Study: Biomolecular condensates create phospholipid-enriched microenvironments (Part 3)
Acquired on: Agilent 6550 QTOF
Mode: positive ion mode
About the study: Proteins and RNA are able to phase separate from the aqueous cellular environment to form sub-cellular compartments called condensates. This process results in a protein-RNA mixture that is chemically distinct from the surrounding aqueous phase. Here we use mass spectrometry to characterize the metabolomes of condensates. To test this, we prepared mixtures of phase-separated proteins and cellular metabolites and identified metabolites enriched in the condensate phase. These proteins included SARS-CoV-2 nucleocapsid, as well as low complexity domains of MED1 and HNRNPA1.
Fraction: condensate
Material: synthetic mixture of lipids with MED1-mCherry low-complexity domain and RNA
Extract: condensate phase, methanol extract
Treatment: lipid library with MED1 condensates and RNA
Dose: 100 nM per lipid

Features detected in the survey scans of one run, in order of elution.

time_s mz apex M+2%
1628 173.083 1.2e4 -
1628 102.086 1.1e4 -
1628 111.075 1.1e4 -
1629 295.098 4.8e4 -
1629 255.152 2.3e4 -
1629 207.168 1.9e4 -
1629 187.066 1.9e4 -
1629 210.115 1.6e4 -
1629 167.101 1.3e4 -
1629 123.075 1.3e4 -
1629 313.140 1.1e4 -
1629 268.222 1.1e4 -
1629 386.249 1.1e4 -
1629 281.243 1.1e4 -
1629 232.149 1.0e4 -
1630 167.107 1.4e4 -
1630 229.180 1.1e4 -
1631 115.033 4.6e4 -
1631 163.033 3.2e4 -
1631 247.200 1.4e4 -
1631 275.159 1.2e4 -
1631 215.157 8.9e3 -
1632 323.179 2.6e4 -
1632 239.121 2.5e4 -
1632 210.187 2.2e4 -
1632 259.191 1.9e4 -
1632 179.065 1.7e4 -
1632 229.174 1.1e4 -
1633 269.175 4.1e4 -
1633 285.171 3.0e4 -
1633 265.215 1.4e4 -
1634 177.082 3.6e4 -
1634 327.201 3.4e4 -
1634 265.208 1.3e4 -
1634 190.101 9.3e3 -
1634 191.137 9.0e3 -
1635 174.071 4.1e4 -
1635 163.069 2.4e4 -
1635 270.200 1.9e4 -
1635 282.238 1.4e4 -
1635 261.216 1.4e4 -
1635 177.121 1.2e4 -
1635 314.091 1.2e4 -
1635 99.039 1.2e4 -
1635 449.289 1.1e4 -
1635 281.204 9.5e3 -
1636 261.109 3.4e4 -
1636 310.126 1.9e4 -
1636 99.045 1.3e4 -
1636 211.170 1.2e4 -
1636 353.236 9.7e3 -
1637 258.171 1.3e4 -
1637 181.153 1.2e4 -
1637 217.115 1.2e4 -
1637 233.109 1.1e4 -
1637 143.075 1.1e4 -
1637 253.240 1.0e4 -
1638 269.168 4.1e4 -
1638 346.004 4.1e4 -
1638 189.082 2.6e4 -
1638 187.090 2.3e4 -
1638 299.156 2.2e4 -
1638 267.188 2.1e4 -
1638 253.209 1.3e4 -
1638 339.221 9.2e3 -
1639 227.130 1.4e4 -
1640 171.139 2.1e4 -
1641 296.211 3.5e4 -
1641 191.100 2.2e4 -
1641 179.137 1.2e4 -
1641 199.090 9.8e3 -
1642 197.119 1.1e4 -
1643 267.195 2.3e4 -
1643 279.230 1.2e4 -
1643 159.103 9.4e3 -
1644 183.096 2.5e4 -
1644 213.179 2.2e4 -
1644 197.075 2.1e4 -
1644 171.133 2.0e4 -
1644 201.082 1.4e4 -
1644 181.117 1.4e4 -
1644 233.184 1.3e4 -
1644 283.259 1.3e4 -
1644 270.169 1.2e4 -
1644 163.105 1.1e4 -
1644 228.226 1.1e4 -
1645 198.158 1.3e4 -
1645 386.256 9.7e3 -
1646 204.109 3.2e4 -
1646 316.078 3.0e4 -
1646 171.096 1.9e4 -
1646 132.060 1.9e4 -
1646 279.263 1.6e4 -
1646 111.075 9.9e3 -
1647 141.085 3.5e4 -
1647 203.134 2.4e4 -
1647 181.044 2.4e4 -
1647 155.101 1.8e4 -
1647 310.119 1.8e4 -
1647 281.169 1.3e4 -
1649 143.107 1.1e4 -
1651 306.131 2.8e4 -
1651 111.081 1.2e4 -
1651 339.227 9.1e3 -
1652 270.144 9.2e3 -
1653 133.051 9.3e3 -
1655 249.222 4.0e4 -
1655 219.105 1.8e4 -
1655 371.261 1.1e4 -
1655 229.180 1.1e4 -
1658 155.107 1.8e4 -
1658 365.168 1.1e4 -
1658 281.211 1.1e4 -
1658 233.116 1.0e4 -
1659 132.066 2.1e4 -
1659 283.265 1.2e4 -
1659 275.237 1.2e4 -
1662 165.050 4.8e4 -
1662 160.055 4.7e4 -
1662 263.231 4.6e4 -
1662 351.223 4.4e4 -
1662 238.220 4.1e4 -
1662 383.249 4.1e4 -
1662 174.071 3.9e4 -
1662 249.179 3.7e4 -
1662 177.083 3.6e4 -
1662 369.234 3.5e4 -
1662 296.211 3.3e4 -
1662 195.097 3.2e4 -
1662 107.044 3.0e4 -
1662 313.188 2.8e4 -
1662 338.228 2.4e4 -
1662 356.238 2.3e4 -
1662 342.222 2.3e4 -
1662 163.070 2.3e4 -
1662 341.192 2.2e4 -
1662 213.143 2.1e4 -
1662 213.180 2.0e4 -
1662 95.081 2.0e4 -
1662 269.242 1.8e4 -
1662 171.096 1.7e4 -
1662 211.093 1.7e4 -
1662 333.162 1.7e4 -
1662 233.185 1.5e4 -
1662 270.201 1.5e4 -
1662 280.158 1.4e4 -
1662 123.075 1.4e4 -
1662 287.231 1.4e4 -
1662 358.218 1.3e4 -
1662 282.239 1.3e4 -
1662 195.169 1.3e4 -
1662 177.122 1.3e4 -
1662 253.172 1.3e4 -
1662 173.083 1.2e4 -
1662 275.231 1.2e4 -
1662 181.153 1.1e4 -
1662 249.141 1.1e4 -
1665 255.118 4.8e4 -
1665 323.130 3.5e4 -
1665 316.078 3.0e4 -
1665 219.168 3.0e4 -
1665 155.065 3.0e4 -
1665 220.136 2.7e4 -
1665 291.261 2.4e4 -
1665 227.195 2.4e4 -
1665 236.091 1.9e4 -
1665 199.164 1.7e4 -
1665 207.169 1.6e4 -
1665 261.236 1.5e4 -
1665 289.243 1.5e4 -
1665 201.107 1.4e4 -
1665 240.162 1.3e4 -
1665 261.216 1.2e4 -
1665 340.209 1.2e4 -
1665 251.123 1.2e4 -
1665 275.159 1.2e4 -
1665 217.116 1.2e4 -
1665 211.127 1.1e4 -
1665 179.137 1.1e4 -
1665 228.227 1.1e4 -
1665 163.105 1.1e4 -
1665 111.075 1.1e4 -
1665 268.222 1.1e4 -
1665 211.164 1.1e4 -
1665 190.101 1.0e4 -
1665 241.140 9.4e3 -
1666 370.253 3.0e4 -
1666 138.086 2.4e4 -
1666 306.125 2.4e4 -
1666 187.091 2.3e4 -
1666 183.096 2.2e4 -
1666 197.076 1.9e4 -
1666 155.101 1.7e4 -
1666 247.125 1.7e4 -
1666 213.107 1.6e4 -
1666 265.209 1.2e4 -
1666 281.169 1.2e4 -
1666 242.170 1.2e4 -
1666 177.051 1.0e4 -
1666 313.142 1.0e4 -
1666 109.060 9.3e3 -
1667 111.081 1.1e4 -
1668 249.148 1.1e4 -
1669 267.153 4.2e4 -
1669 163.034 3.2e4 -
1669 224.123 2.9e4 -
1669 282.274 2.3e4 -
1669 241.211 2.2e4 -
1669 420.328 2.1e4 -
1669 267.189 2.0e4 -
1669 303.195 1.9e4 -
1669 132.061 1.9e4 -
1669 46.060 1.8e4 -
1669 153.085 1.8e4 -
1669 171.133 1.8e4 -
1669 109.096 1.5e4 -
1669 181.117 1.3e4 -
1669 256.185 1.2e4 -
1669 253.210 1.2e4 -
1669 121.046 1.2e4 -
1669 245.184 1.0e4 -
1670 228.233 1.2e4 -
1670 264.243 1.1e4 -
1670 229.180 1.1e4 -
1670 199.097 1.0e4 -
1670 384.260 9.4e3 -
1673 197.119 1.0e4 -
1674 241.146 1.0e4 -
1675 137.097 9.9e3 -
1675 339.224 9.5e3 -
1676 283.266 1.3e4 -
1676 253.246 9.7e3 -
1676 190.108 9.5e3 -
1676 191.144 9.4e3 -
1678 449.290 9.8e3 -
1679 143.081 1.3e4 -
1679 223.097 1.1e4 -
1682 95.086 2.1e4 -
1682 211.099 1.8e4 -
1682 99.045 1.2e4 -
1682 267.231 1.1e4 -
1682 159.103 9.9e3 -
1683 199.170 2.0e4 -
1683 109.065 1.3e4 -
1686 174.077 4.3e4 -
1686 275.257 1.3e4 -
1686 232.156 1.2e4 -
1686 313.147 1.1e4 -
1686 143.107 1.0e4 -
1688 187.073 2.1e4 -
1688 339.225 9.7e3 -
1691 281.211 9.1e3 -
1693 346.004 3.9e4 -
1693 238.219 3.8e4 -
1693 265.246 3.1e4 -
1693 338.227 2.6e4 -
1693 241.210 2.3e4 -
1693 213.142 2.2e4 -
1693 205.080 2.2e4 -
1693 255.152 2.1e4 -
1693 193.116 1.7e4 -
1693 345.064 1.6e4 -
1693 259.191 1.6e4 -
1693 289.242 1.5e4 -
1693 265.208 1.2e4 -
1693 177.121 1.2e4 -
1693 229.082 1.1e4 -
1693 181.153 1.1e4 -
1695 185.154 1.5e4 -
1696 255.117 4.6e4 -
1696 165.049 4.5e4 -
1696 351.222 3.5e4 -
1696 107.043 3.1e4 -
1696 204.109 3.1e4 -
1696 224.123 3.0e4 -
1696 306.124 2.5e4 -
1696 227.194 2.3e4 -
1696 267.188 2.0e4 -
1696 331.095 1.9e4 -
1696 213.179 1.8e4 -
1696 214.084 1.6e4 -
1696 210.115 1.6e4 -
1696 185.148 1.4e4 -
1696 181.116 1.3e4 -
1696 198.151 1.2e4 -
1696 179.137 1.1e4 -
1697 165.085 4.7e4 -
1697 263.230 4.3e4 -
1697 149.054 4.0e4 -
1697 328.206 2.9e4 -
1697 227.153 2.8e4 -
1697 138.086 2.5e4 -
1697 163.069 2.4e4 -
1697 342.221 2.3e4 -
1697 183.095 2.3e4 -
1697 323.179 2.2e4 -
1697 187.090 2.2e4 -
1697 291.260 2.2e4 -
1697 205.153 2.1e4 -
1697 191.100 2.1e4 -
1697 210.187 2.1e4 -
1697 132.060 1.9e4 -
1697 303.194 1.9e4 -
1697 153.085 1.7e4 -
1697 236.091 1.6e4 -
1697 155.101 1.6e4 -
1697 195.131 1.6e4 -
1697 127.070 1.5e4 -
1697 123.039 1.5e4 -
1697 213.107 1.5e4 -
1697 279.262 1.5e4 -
1697 223.118 1.5e4 -
1697 275.231 1.4e4 -
1697 247.220 1.3e4 -
1697 143.074 1.2e4 -
1698 171.103 1.9e4 -
1699 177.082 3.8e4 -
1699 189.082 3.1e4 -
1699 163.033 3.0e4 -
1699 313.188 2.5e4 -
1699 344.109 1.7e4 -
1699 333.162 1.6e4 -
1699 261.235 1.5e4 -
1699 211.092 1.5e4 -
1699 331.048 1.5e4 -
1699 179.065 1.5e4 -
1699 280.157 1.4e4 -
1699 123.075 1.2e4 -
1699 254.141 1.1e4 -
1699 232.148 1.0e4 -
1699 268.221 1.0e4 -
1700 239.128 2.4e4 -
1700 219.104 2.0e4 -
1700 109.102 1.6e4 -
1700 279.230 1.0e4 -
1701 254.148 1.2e4 -
1702 283.260 1.3e4 -
1703 259.198 1.7e4 -
1703 143.107 1.1e4 -
1703 229.180 1.1e4 -
1703 133.051 9.5e3 -
1704 223.098 9.7e3 -
1704 339.224 9.6e3 -
1705 190.108 9.9e3 -
1707 215.129 4.2e4 -
1707 223.121 1.6e4 -
1707 232.156 1.1e4 -
1707 197.119 1.0e4 -
1707 121.064 1.0e4 -
1708 282.245 1.5e4 -
1708 227.129 1.4e4 -
1708 102.092 1.2e4 -
1709 229.174 1.1e4 -
1710 189.089 2.9e4 -
1710 267.231 1.1e4 -
1710 281.249 9.7e3 -
1710 228.233 9.4e3 -
1711 239.128 2.3e4 -
1711 265.215 1.3e4 -
1711 163.112 1.2e4 -
1713 141.092 4.0e4 -
1713 177.089 4.0e4 -
1715 179.144 1.2e4 -
1715 261.186 9.5e3 -
1716 195.103 3.4e4 -
1716 236.098 1.9e4 -
1716 264.244 1.1e4 -
1718 223.126 1.5e4 -
1718 449.289 1.1e4 -
1718 211.170 1.1e4 -
1719 247.094 1.5e4 -
1720 163.033 3.2e4 -
1720 205.152 2.3e4 -
1720 213.142 2.1e4 -
1720 127.070 1.6e4 -
1720 270.200 1.5e4 -
1720 195.168 1.2e4 -
1722 279.185 4.0e4 -
1722 238.219 3.9e4 -
1722 269.168 3.8e4 -
1722 346.004 3.8e4 -
1722 141.085 3.7e4 -
1722 249.215 3.5e4 -
1722 155.064 3.1e4 -
1722 351.222 3.0e4 -
1722 261.102 2.9e4 -
1722 137.054 2.6e4 -
1722 163.069 2.4e4 -
1722 338.227 2.3e4 -
1722 187.090 2.2e4 -
1722 323.179 2.2e4 -
1722 181.044 2.2e4 -
1722 95.080 2.1e4 -
1722 335.227 1.9e4 -
1722 347.177 1.8e4 -
1722 207.168 1.8e4 -
1722 123.038 1.6e4 -
1722 175.105 1.6e4 -
1722 213.106 1.5e4 -
1722 261.235 1.5e4 -
